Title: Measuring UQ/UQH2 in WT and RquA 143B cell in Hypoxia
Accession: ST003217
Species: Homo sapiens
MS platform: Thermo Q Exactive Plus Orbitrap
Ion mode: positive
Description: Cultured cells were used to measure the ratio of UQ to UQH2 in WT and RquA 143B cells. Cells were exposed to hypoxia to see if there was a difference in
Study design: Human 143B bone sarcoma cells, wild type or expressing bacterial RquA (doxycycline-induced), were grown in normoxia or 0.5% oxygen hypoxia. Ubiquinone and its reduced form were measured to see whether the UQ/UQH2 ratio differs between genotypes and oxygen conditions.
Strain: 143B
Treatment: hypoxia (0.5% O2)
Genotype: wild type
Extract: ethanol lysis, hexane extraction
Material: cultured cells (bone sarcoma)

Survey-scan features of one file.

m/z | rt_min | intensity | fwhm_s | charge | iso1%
770.624 | 9.15 | 9.0e4 | 5 | - | -
822.653 | 9.15 | 5.4e4 | 8 | - | -
616.640 | 9.17 | 9.9e4 | 1 | - | -
799.546 | 9.18 | 3.9e4 | 11 | - | -
800.541 | 9.18 | 4.3e4 | 3 | - | -
852.580 | 9.18 | 3.8e4 | 12 | - | -
812.640 | 9.19 | 8.3e4 | 2 | - | -
797.629 | 9.19 | 5.7e4 | 9 | - | -
770.600 | 9.19 | 9.0e4 | 5 | - | -
824.531 | 9.19 | 7.8e4 | 7 | - | -
799.523 | 9.19 | 4.8e4 | 1 | - | -
616.627 | 9.22 | 1.1e5 | 27 | - | -
749.531 | 9.22 | 6.1e4 | 20 | - | -
879.740 | 9.22 | 3.9e4 | 2 | 1 | 51
812.615 | 9.22 | 7.4e4 | 2 | - | -
770.625 | 9.23 | 9.7e4 | 2 | - | -
812.640 | 9.23 | 8.5e4 | 3 | - | -
822.655 | 9.23 | 5.0e4 | 2 | - | -
796.624 | 9.23 | 1.2e5 | 5 | - | -
824.554 | 9.23 | 5.6e4 | 2 | - | -
799.518 | 9.26 | 4.1e4 | 1 | - | -
812.614 | 9.26 | 9.3e4 | 2 | - | -
602.618 | 9.26 | 4.2e4 | 3 | - | -
749.508 | 9.27 | 6.4e4 | 1 | - | -
822.627 | 9.27 | 5.5e4 | 1 | - | -
825.536 | 9.28 | 3.8e4 | 15 | - | -
800.542 | 9.28 | 5.7e4 | 4 | - | -
799.546 | 9.28 | 4.3e4 | 2 | - | -
800.562 | 9.28 | 4.3e4 | 1 | - | -
812.614 | 9.29 | 9.0e4 | 3 | - | -
797.630 | 9.29 | 5.7e4 | 4 | - | -
897.731 | 9.29 | 5.2e4 | 32 | 1 | 65
896.725 | 9.29 | 4.2e4 | 10 | - | -
824.531 | 9.30 | 6.8e4 | 3 | - | -
822.628 | 9.30 | 4.6e4 | 1 | - | -
980.278 | 9.31 | 1.2e5 | 19 | - | -
812.640 | 9.33 | 8.5e4 | 2 | - | -
824.530 | 9.33 | 7.5e4 | 2 | - | -
602.619 | 9.33 | 4.4e4 | 10 | - | -
796.600 | 9.33 | 1.2e5 | 2 | - | -
618.623 | 9.34 | 4.5e4 | 33 | - | -
796.624 | 9.34 | 1.4e5 | 11 | - | -
798.543 | 9.34 | 1.1e5 | 31 | 1 | 41
749.534 | 9.34 | 7.0e4 | 2 | - | -
822.655 | 9.34 | 6.5e4 | 2 | 1 | 39
629.616 | 9.34 | 5.5e4 | 25 | - | -
821.627 | 9.34 | 4.4e4 | 110 | - | -
919.718 | 9.34 | 4.3e4 | 33 | - | -
894.713 | 9.34 | 3.8e4 | 1 | - | -
982.276 | 9.34 | 1.2e5 | 19 | 1 | 59
981.278 | 9.36 | 1.2e5 | 19 | - | -
812.615 | 9.36 | 9.0e4 | 2 | - | -
749.511 | 9.36 | 6.8e4 | 2 | - | -
638.633 | 9.36 | 4.1e4 | 2 | 1 | 56
856.592 | 9.36 | 4.1e4 | 19 | - | -
799.521 | 9.36 | 4.8e4 | 1 | - | -
824.531 | 9.39 | 6.4e4 | 4 | - | -
800.542 | 9.42 | 4.6e4 | 2 | - | -
812.641 | 9.44 | 8.9e4 | 5 | - | -
800.562 | 9.44 | 5.1e4 | 3 | - | -
800.542 | 9.45 | 4.4e4 | 1 | - | -
797.630 | 9.45 | 6.5e4 | 9 | - | -
822.655 | 9.46 | 5.6e4 | 7 | - | -
812.639 | 9.46 | 8.4e4 | 1 | - | -
796.602 | 9.48 | 1.1e5 | 1 | - | -
797.633 | 9.48 | 6.1e4 | 1 | - | -
638.628 | 9.48 | 4.5e4 | 6 | - | -
749.510 | 9.48 | 7.0e4 | 2 | - | -
812.639 | 9.50 | 9.3e4 | 1 | - | -
749.536 | 9.50 | 7.7e4 | 8 | - | -
799.523 | 9.51 | 5.2e4 | 2 | - | -
800.563 | 9.51 | 4.9e4 | 2 | - | -
812.614 | 9.52 | 8.5e4 | 1 | - | -
616.641 | 9.52 | 1.1e5 | 3 | - | -
798.519 | 9.52 | 9.8e4 | 1 | - | -
822.630 | 9.52 | 5.2e4 | 2 | - | -
800.540 | 9.53 | 5.0e4 | 6 | - | -
797.608 | 9.55 | 5.6e4 | 1 | - | -
616.628 | 9.56 | 1.1e5 | 10 | - | -
895.723 | 9.56 | 7.6e4 | 32 | 1 | 66
824.531 | 9.56 | 6.9e4 | 8 | 1 | 52
797.630 | 9.56 | 6.6e4 | 7 | - | -
822.655 | 9.56 | 5.7e4 | 5 | - | -
921.738 | 9.56 | 4.5e4 | 32 | 1 | 64
638.629 | 9.57 | 4.4e4 | 12 | - | -
749.536 | 9.58 | 8.4e4 | 3 | - | -
602.619 | 9.63 | 4.6e4 | 12 | - | -
800.562 | 9.63 | 4.5e4 | 2 | - | -
789.896 | 9.65 | 4.5e4 | 1 | - | -
800.544 | 9.66 | 5.2e4 | 2 | - | -
816.591 | 9.66 | 3.9e4 | 3 | - | -
788.902 | 9.67 | 6.7e4 | 4 | - | -
789.884 | 9.67 | 4.3e4 | 1 | - | -
616.640 | 9.69 | 9.9e4 | 1 | - | -
638.623 | 9.69 | 4.0e4 | 1 | - | -
878.588 | 9.69 | 6.0e4 | 3 | - | -
868.548 | 9.69 | 3.8e4 | 15 | 1 | 49
876.564 | 9.70 | 4.3e4 | 3 | - | -
602.621 | 9.70 | 3.8e4 | 2 | - | -
856.590 | 9.70 | 9.3e4 | 2 | - | -
